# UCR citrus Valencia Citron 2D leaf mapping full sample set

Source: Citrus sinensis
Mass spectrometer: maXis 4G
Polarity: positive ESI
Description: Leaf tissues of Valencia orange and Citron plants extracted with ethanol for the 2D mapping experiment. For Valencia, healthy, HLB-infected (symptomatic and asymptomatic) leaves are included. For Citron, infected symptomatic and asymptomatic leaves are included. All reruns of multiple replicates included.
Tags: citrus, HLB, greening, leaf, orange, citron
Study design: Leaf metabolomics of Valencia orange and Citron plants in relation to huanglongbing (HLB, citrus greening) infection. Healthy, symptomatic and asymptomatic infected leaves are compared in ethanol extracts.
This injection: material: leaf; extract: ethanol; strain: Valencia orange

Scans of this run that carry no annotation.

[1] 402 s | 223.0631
Ion m/z: 160.986 169.001 179.989 182.982 203.887 207.020 209.000 210.107 212.094 223.064
INTENSITY: 24 24 18 19 17 29 25 21 36 100

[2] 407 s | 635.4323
Ion m/z: 144.987 311.904 314.278 325.119 329.135 429.161 504.974 562.037 633.409 635.433
INTENSITY: 8 8 7 9 7 6 9 10 15 100

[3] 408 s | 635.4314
Ion m/z: 226.968 233.175 317.209 318.990 387.922 421.437 561.236 563.363 633.415 635.435
INTENSITY: 4 4 6 4 6 4 4 4 14 100

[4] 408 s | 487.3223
Ion m/z: 184.068 213.110 284.093 287.062 341.982 351.176 398.942 421.170 485.072 487.323
INTENSITY: 6 7 8 6 6 7 8 10 6 100

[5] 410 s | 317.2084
Ion m/z: 113.099 165.078 187.110 207.021 223.062 224.068 225.047 299.050 299.202 317.209
INTENSITY: 10 11 9 10 8 19 10 10 31 100

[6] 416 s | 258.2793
Ion m/z: 133.066 134.070 143.003 179.071 192.916 215.062 222.949 234.044 236.082 258.278
INTENSITY: 9 5 7 7 6 8 6 4 4 100

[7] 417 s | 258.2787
Ion m/z: 81.068 122.062 130.033 133.064 207.063 223.069 234.038 250.190 255.040 258.279
INTENSITY: 18 11 16 23 10 12 11 10 10 100

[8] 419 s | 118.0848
Ion m/z: 116.987 117.073 117.963 118.087
INTENSITY: 5 7 8 100

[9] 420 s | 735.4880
Ion m/z: 234.180 310.117 351.238 499.157 520.094 612.482 667.874 713.132 733.468 735.488
INTENSITY: 4 4 4 4 4 4 4 4 21 100

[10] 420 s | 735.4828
Ion m/z: 95.047 315.176 371.054 397.052 413.069 424.923 461.916 708.987 733.468 735.485
INTENSITY: 5 4 5 5 5 4 5 4 11 100

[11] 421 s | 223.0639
Ion m/z: 91.054 140.958 143.997 182.966 185.093 200.978 209.014 211.127
INTENSITY: 60 100 52 67 26 45 48 79

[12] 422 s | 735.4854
Ion m/z: 173.120 277.147 369.151 415.763 482.103 529.152 573.381 732.552 733.472 735.488
INTENSITY: 2 2 2 2 2 2 2 2 8 100

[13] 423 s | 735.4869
Ion m/z: 117.087 118.092 178.883 254.870 347.865 503.113 564.937 715.586 733.487 735.485
INTENSITY: 3 4 4 3 3 4 3 3 5 100

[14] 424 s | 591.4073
Ion m/z: 102.089 134.012 282.111 328.967 329.203 345.870 353.096 566.052 589.397 591.410
INTENSITY: 10 11 9 10 10 11 8 10 13 100

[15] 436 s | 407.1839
Ion m/z: 81.063 133.070 232.958 254.048 262.863 281.972 328.199 347.188 405.259 407.183
INTENSITY: 10 8 9 11 5 8 6 10 8 100

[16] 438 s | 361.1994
Ion m/z: 173.022 190.966 218.051 272.120 294.843 315.024 335.235 359.219 359.266 361.196
INTENSITY: 10 11 11 11 11 10 14 13 11 100

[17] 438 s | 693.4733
Ion m/z: 117.091 224.082 283.052 312.303 438.157 497.658 517.707 691.369 691.457 693.477
INTENSITY: 6 6 6 9 6 6 6 7 22 100

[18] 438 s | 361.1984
Ion m/z: 205.119 222.958 225.011 275.104 286.971 298.741 313.269 321.203 348.285 361.196
INTENSITY: 9 9 8 8 8 11 9 8 14 100

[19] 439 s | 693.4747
Ion m/z: 130.083 175.132 229.137 380.003 413.897 475.221 573.669 604.017 691.458 693.483
INTENSITY: 6 7 7 7 7 7 7 7 16 100

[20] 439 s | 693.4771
Ion m/z: 140.999 195.055 311.136 498.144 605.247 631.110 675.186 690.517 691.465 693.473
INTENSITY: 3 3 3 4 3 3 3 6 12 100

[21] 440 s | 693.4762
Ion m/z: 117.089 175.136 364.942 566.380 628.969 634.885 689.569 691.257 691.458 693.475
INTENSITY: 5 4 4 4 6 4 5 4 18 100

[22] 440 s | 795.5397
Ion m/z: 186.922 349.016 386.155 534.106 542.884 563.379 675.827 787.023 793.530 795.536
INTENSITY: 6 6 5 10 7 6 7 6 10 100

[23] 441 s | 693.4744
Ion m/z: 80.946 196.119 262.899 305.143 425.118 485.655 523.133 536.902 691.464 693.472
INTENSITY: 8 7 10 10 8 32 10 7 21 100

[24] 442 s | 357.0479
Ion m/z: 91.057 123.118 243.054 243.121 263.128 312.295 333.861 342.994 355.227 357.049
INTENSITY: 83 68 49 48 49 62 46 95 100 89

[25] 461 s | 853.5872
Ion m/z: 181.129 267.971 386.001 563.974 575.175 575.846 703.020 733.124 808.006 853.584
INTENSITY: 4 3 7 3 3 4 3 4 16 100

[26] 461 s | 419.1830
Ion m/z: 117.086 184.133 187.903 193.080 237.928 239.105 285.108 351.188 416.775 419.177
INTENSITY: 9 9 10 9 8 8 16 9 12 100

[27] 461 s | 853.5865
Ion m/z: 246.102 289.179 319.922 474.896 563.234 564.841 718.563 807.978 808.040 853.587
INTENSITY: 3 4 6 3 3 4 3 4 4 100

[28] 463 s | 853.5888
Ion m/z: 140.068 216.002 269.931 299.011 347.167 508.923 515.654 808.006 839.419 853.582
INTENSITY: 4 3 3 5 3 5 4 15 4 100

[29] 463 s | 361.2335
Ion m/z: 121.104 124.049 194.054 213.940 231.944 249.113 265.197 284.928 359.205 359.254
INTENSITY: 83 67 80 47 60 100 47 63 63 47

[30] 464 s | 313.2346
Ion m/z: 81.031 110.069 139.071 142.060 153.087 169.114 220.914 235.135 255.202 313.233
INTENSITY: 100 20 41 20 61 17 17 15 37 53

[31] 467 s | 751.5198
Ion m/z: 117.091 260.246 313.276 347.092 446.026 532.134 557.867 748.478 749.456 751.521
INTENSITY: 8 11 14 7 8 11 8 8 12 100

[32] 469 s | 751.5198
Ion m/z: 135.002 267.151 279.002 403.243 427.470 505.402 519.191 583.212 749.487 751.516
INTENSITY: 6 6 7 6 8 6 6 7 10 100

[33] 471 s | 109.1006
Ion m/z: 87.001 87.049 96.006 107.030 109.099
INTENSITY: 8 10 13 15 100

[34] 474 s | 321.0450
Ion m/z: 93.025 97.100 177.014 263.176 265.022 268.994 281.067 283.032 284.029 299.061
INTENSITY: 8 9 7 17 17 9 11 10 17 100

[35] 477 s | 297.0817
Ion m/z: 198.951 209.011 225.043 248.989 263.244 265.020 267.001 267.997 281.054 283.026
INTENSITY: 15 22 40 18 17 26 92 20 28 100

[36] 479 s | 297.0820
Ion m/z: 223.025 225.049 265.020 267.002 268.001 281.051 282.045 283.031 284.030 285.026
INTENSITY: 26 40 39 89 29 35 27 100 29 26

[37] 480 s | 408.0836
Ion m/z: 167.058 223.063 224.061 225.016 225.042 227.013 297.081 299.065 300.063 301.060
INTENSITY: 25 100 14 11 62 16 22 29 21 17

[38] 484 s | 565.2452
Ion m/z: 136.935 378.199 401.181 436.240 449.187 464.239 475.228 537.250 547.219 565.244
INTENSITY: 10 11 9 11 25 10 11 20 14 100

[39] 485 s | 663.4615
Ion m/z: 139.007 271.901 328.353 346.866 441.248 511.195 593.143 616.117 661.446 663.464
INTENSITY: 6 3 4 4 5 7 4 4 10 100

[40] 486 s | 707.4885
Ion m/z: 133.086 241.203 265.901 273.247 317.257 324.324 498.021 502.203 705.478 707.482
INTENSITY: 9 10 13 10 14 11 14 10 20 100

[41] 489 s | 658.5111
Ion m/z: 175.137 221.135 233.170 321.134 350.064 407.290 548.606 642.512 655.408 658.501
INTENSITY: 38 40 50 33 35 38 42 44 32 100

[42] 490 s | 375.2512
Ion m/z: 183.045 231.053 285.110 311.064 317.189 318.178 330.998 332.176 337.270 353.112
INTENSITY: 61 93 59 74 59 100 80 74 67 83

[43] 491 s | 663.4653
Ion m/z: 147.077 153.048 225.148 268.932 294.704 410.326 455.189 626.439 661.456 663.467
INTENSITY: 5 5 4 4 5 4 5 4 9 100

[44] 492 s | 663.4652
Ion m/z: 154.040 154.093 186.113 232.132 263.144 268.005 406.136 441.706 480.885 663.468
INTENSITY: 6 7 6 7 7 8 7 9 6 100

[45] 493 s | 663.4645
Ion m/z: 249.222 471.258 543.214 560.185 603.091 642.156 643.258 660.418 661.445 663.468
INTENSITY: 7 11 10 8 7 10 9 11 9 100

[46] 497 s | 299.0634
Ion m/z: 164.065 212.146 220.107 264.203 265.956 267.002 279.168 281.054 283.030 299.062
INTENSITY: 8 9 11 8 12 9 10 8 15 100

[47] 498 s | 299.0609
Ion m/z: 75.028 141.123 179.001 219.054 250.982 281.054 281.285 282.140 297.238 299.064
INTENSITY: 15 13 13 14 13 19 18 14 31 100

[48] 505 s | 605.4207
Ion m/z: 115.989 171.023 274.123 347.784 384.892 472.939 586.408 587.411 602.506 605.429
INTENSITY: 10 11 10 11 10 9 14 10 9 100

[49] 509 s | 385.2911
Ion m/z: 145.030 223.067 288.249 345.903 347.117 360.795 383.090 383.254 385.292
INTENSITY: 9 5 5 3 5 11 5 4 100

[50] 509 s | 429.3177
Ion m/z: 222.002 299.147 349.166 355.099 363.876 376.990 382.984 410.119 426.282 429.318
INTENSITY: 7 6 8 13 4 6 8 9 6 100

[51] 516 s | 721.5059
Ion m/z: 227.119 276.094 317.174 346.763 459.221 508.494 558.083 619.141 719.480 721.508
INTENSITY: 3 3 3 2 3 3 3 2 4 100

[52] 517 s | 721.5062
Ion m/z: 101.095 392.414 533.197 549.218 591.267 654.643 667.382 718.536 719.492 721.508
INTENSITY: 2 3 2 3 3 2 3 3 3 100

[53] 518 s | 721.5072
Ion m/z: 340.324 431.288 496.046 505.343 524.883 570.740 643.183 656.160 717.462 721.506
INTENSITY: 3 3 5 3 3 3 3 5 3 100

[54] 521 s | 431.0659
Ion m/z: 183.042 233.179 344.978 345.011 345.974 346.973 415.040 416.031 417.005 417.033
INTENSITY: 17 15 58 21 50 30 100 29 17 32

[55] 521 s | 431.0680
Ion m/z: 326.962 344.977 345.976 365.165 380.187 415.038 416.038 417.038 418.043 421.730
INTENSITY: 10 22 30 14 9 100 53 32 13 9

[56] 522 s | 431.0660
Ion m/z: 91.050 326.961 344.974 345.982 346.979 356.214 415.035 416.044 417.043 429.296
INTENSITY: 15 15 100 15 21 15 86 52 20 24

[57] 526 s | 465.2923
Ion m/z: 98.982 155.006 163.148 183.044 339.290 340.297 345.244 407.202 423.014 462.273
INTENSITY: 9 15 9 9 100 30 9 10 9 13

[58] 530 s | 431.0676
Ion m/z: 91.054 311.295 326.962 327.967 344.973 345.979 415.037 416.037 417.034 431.065
INTENSITY: 11 13 14 9 42 13 100 36 26 12

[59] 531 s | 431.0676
Ion m/z: 91.058 311.292 326.959 344.975 345.977 346.982 415.036 416.039 417.031 431.073
INTENSITY: 10 14 13 69 28 16 100 48 36 6

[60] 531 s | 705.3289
Ion m/z: 259.130 448.229 475.220 476.210 517.226 531.256 532.276 535.231 608.252 609.266
INTENSITY: 10 11 21 13 10 20 20 16 100 20
